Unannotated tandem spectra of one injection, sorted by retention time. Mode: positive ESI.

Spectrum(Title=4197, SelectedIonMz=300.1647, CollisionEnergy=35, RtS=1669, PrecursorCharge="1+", mz=[120.9625, 122.0159, 138.9541, 163.1059, 199.2318, 247.1257, 255.1592, 259.0749, 283.0374, 286.0760], intensity=[360, 164, 377, 140, 133, 233, 126, 138, 999, 860])

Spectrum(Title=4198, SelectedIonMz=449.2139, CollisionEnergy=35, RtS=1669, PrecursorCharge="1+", mz=[166.9523, 263.1999, 287.1891, 391.1878], intensity=[999, 125, 33, 85])

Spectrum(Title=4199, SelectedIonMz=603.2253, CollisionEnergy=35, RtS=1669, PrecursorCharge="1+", mz=[239.0644, 293.1120, 337.0822, 339.3303, 415.0712, 441.3117, 473.2373, 513.4170, 527.2344, 585.1585], intensity=[131, 105, 139, 94, 129, 118, 999, 113, 171, 589])

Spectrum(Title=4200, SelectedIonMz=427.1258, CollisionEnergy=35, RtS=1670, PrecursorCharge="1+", mz=[246.9329, 264.8848, 278.9470, 324.3250, 326.0026, 351.1222, 361.3752, 362.3354, 409.1596, 418.0106], intensity=[100, 104, 81, 88, 84, 712, 78, 194, 999, 192])

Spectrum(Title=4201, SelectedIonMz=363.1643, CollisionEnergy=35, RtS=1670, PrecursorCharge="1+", mz=[201.0778, 273.0045, 297.1789, 301.2397, 317.3093, 319.2225, 321.2320, 327.0431, 339.2758, 345.0965], intensity=[999, 399, 211, 135, 282, 202, 150, 255, 151, 593])

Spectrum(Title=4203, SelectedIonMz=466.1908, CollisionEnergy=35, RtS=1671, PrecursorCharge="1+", mz=[196.0708, 291.1139, 316.6622, 335.2825, 408.3274, 420.2907, 422.2676, 447.8559, 448.5145, 449.7195], intensity=[378, 583, 454, 427, 453, 483, 999, 627, 437, 474])

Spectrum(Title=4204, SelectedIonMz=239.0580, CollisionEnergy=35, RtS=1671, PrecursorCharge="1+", mz=[100.9379, 132.9908, 221.0276], intensity=[57, 55, 999])

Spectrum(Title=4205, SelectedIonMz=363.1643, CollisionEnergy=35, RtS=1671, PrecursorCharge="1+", mz=[201.0211, 273.0705, 297.0699, 299.0043, 317.2071, 319.0302, 327.2263, 335.0169, 345.1316, 354.2190], intensity=[999, 282, 95, 120, 466, 205, 141, 97, 638, 131])

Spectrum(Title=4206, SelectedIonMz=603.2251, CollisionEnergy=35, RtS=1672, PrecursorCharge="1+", mz=[247.3105, 320.8994, 337.0390, 339.1136, 365.1022, 410.9880, 441.4246, 473.1640, 527.0942, 585.2843], intensity=[180, 144, 124, 137, 120, 243, 254, 999, 105, 534])

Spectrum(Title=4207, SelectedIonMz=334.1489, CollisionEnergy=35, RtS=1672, mz=[137.0451, 190.0712, 232.0681, 245.0840, 263.2016, 280.9775, 289.2048, 292.8290, 316.1035], intensity=[714, 77, 122, 59, 35, 999, 32, 38, 276])

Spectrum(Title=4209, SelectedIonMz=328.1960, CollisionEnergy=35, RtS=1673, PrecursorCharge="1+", mz=[103.0013, 121.0297, 282.1036, 283.0420], intensity=[92, 999, 35, 43])

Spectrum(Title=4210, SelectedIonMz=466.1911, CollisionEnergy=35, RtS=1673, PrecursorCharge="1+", mz=[268.9671, 291.0655, 316.9614, 399.4200, 412.6745, 420.1158, 422.2086, 427.7043, 448.2392, 457.3580], intensity=[257, 593, 479, 382, 592, 259, 313, 272, 999, 237])

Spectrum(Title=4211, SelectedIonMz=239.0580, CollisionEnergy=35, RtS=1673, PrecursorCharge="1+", mz=[100.9289, 133.0156, 221.0255], intensity=[49, 49, 999])

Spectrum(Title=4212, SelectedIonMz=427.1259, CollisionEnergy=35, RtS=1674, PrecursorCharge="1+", mz=[264.9570, 297.2874, 305.3335, 311.0859, 350.9554, 361.9405, 366.1784, 391.1534, 409.2403, 417.9182], intensity=[169, 133, 124, 179, 930, 198, 172, 234, 999, 165])

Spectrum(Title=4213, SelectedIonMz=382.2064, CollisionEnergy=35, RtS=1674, mz=[233.2486, 234.1708, 235.0960, 252.1100, 253.1165, 293.2481, 305.9977, 328.9974, 346.3409, 364.1485], intensity=[319, 481, 151, 999, 381, 256, 153, 95, 132, 229])

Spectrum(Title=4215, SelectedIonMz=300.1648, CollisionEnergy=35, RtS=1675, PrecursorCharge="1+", mz=[102.9968, 121.0215, 282.0988, 282.7637], intensity=[38, 999, 50, 447])

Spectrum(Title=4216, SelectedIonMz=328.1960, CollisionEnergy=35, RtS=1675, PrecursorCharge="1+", mz=[103.0125, 120.9223, 309.3690, 310.2462, 311.3057], intensity=[81, 999, 32, 107, 35])

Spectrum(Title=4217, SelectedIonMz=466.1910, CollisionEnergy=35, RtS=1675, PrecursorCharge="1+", mz=[134.0618, 291.1036, 294.8671, 316.3733, 333.0029, 422.1938, 431.1665, 443.7815, 447.9446, 457.1039], intensity=[395, 999, 608, 886, 444, 610, 404, 383, 994, 885])

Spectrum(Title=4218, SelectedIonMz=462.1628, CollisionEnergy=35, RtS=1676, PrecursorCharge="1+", mz=[167.0269, 287.2187, 301.0884, 315.0601, 331.1926, 341.0258, 363.2312, 365.1946, 417.3456, 445.2503], intensity=[318, 426, 205, 266, 640, 223, 157, 999, 221, 455])

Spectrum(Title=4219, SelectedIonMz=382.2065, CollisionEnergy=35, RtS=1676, mz=[167.0800, 233.1299, 234.1177, 235.0085, 252.0827, 253.0977, 292.8376, 306.0272, 307.2523, 364.1607], intensity=[238, 349, 664, 135, 999, 307, 315, 79, 88, 149])

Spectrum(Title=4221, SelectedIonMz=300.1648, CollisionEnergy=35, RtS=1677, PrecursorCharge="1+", mz=[103.0623, 121.0122, 282.7075], intensity=[38, 999, 598])

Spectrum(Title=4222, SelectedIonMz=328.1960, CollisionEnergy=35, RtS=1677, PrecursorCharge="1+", mz=[103.0090, 120.9860, 133.1266, 309.3350, 310.2744], intensity=[65, 999, 34, 62, 92])

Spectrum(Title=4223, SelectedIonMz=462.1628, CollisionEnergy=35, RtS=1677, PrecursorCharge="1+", mz=[167.0392, 287.1920, 301.3712, 315.0684, 331.1659, 340.9600, 345.2362, 365.2169, 426.4877, 445.2682], intensity=[287, 195, 188, 399, 297, 157, 169, 999, 167, 874])

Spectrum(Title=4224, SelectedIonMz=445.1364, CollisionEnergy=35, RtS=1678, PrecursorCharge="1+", mz=[216.0711, 283.2760, 299.0050, 304.9721, 344.9076, 359.2943, 391.4549, 401.2291, 409.1253, 427.0364], intensity=[249, 640, 251, 272, 242, 283, 329, 536, 346, 999])

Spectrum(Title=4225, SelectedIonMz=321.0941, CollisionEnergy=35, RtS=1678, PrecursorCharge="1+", mz=[157.9639, 159.0585, 162.9328, 178.9955, 258.9933, 261.0959, 263.1568, 285.2220, 293.0020, 303.0275], intensity=[73, 95, 76, 73, 56, 53, 57, 112, 59, 999])

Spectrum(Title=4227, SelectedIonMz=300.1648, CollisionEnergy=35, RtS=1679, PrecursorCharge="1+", mz=[103.0365, 120.9747, 283.2010, 286.1580], intensity=[48, 999, 134, 132])

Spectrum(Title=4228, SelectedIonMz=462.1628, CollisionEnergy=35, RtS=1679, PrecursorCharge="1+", mz=[167.0810, 233.1706, 251.8804, 315.2307, 365.2319, 416.9968, 426.8328, 427.7332, 445.0665, 445.7450], intensity=[287, 201, 207, 223, 999, 231, 753, 525, 430, 293])

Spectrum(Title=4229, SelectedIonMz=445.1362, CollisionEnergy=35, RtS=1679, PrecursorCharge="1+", mz=[195.1093, 217.1590, 283.2453, 307.1374, 345.2316, 357.0810, 383.2321, 386.2865, 401.4117, 427.1411], intensity=[446, 158, 383, 202, 344, 169, 212, 170, 496, 999])

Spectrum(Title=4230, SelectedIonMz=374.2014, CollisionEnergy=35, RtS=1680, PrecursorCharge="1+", mz=[195.0018, 286.1735, 356.0918, 356.8600, 365.1331], intensity=[999, 31, 101, 293, 43])

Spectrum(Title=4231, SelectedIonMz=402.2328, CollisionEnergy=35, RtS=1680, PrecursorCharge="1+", mz=[133.0264, 195.0081], intensity=[34, 999])

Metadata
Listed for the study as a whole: Petroselinum crispum, blank sample
MS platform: LTQ-FT (Thermo Fisher Scientific)
Run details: cultivar: Paramount; organism: Petroselinum crispum; tissue: shoot; treatment: greenhouse grown, 15N labeled
Dataset: LC-MS analysis of parsley
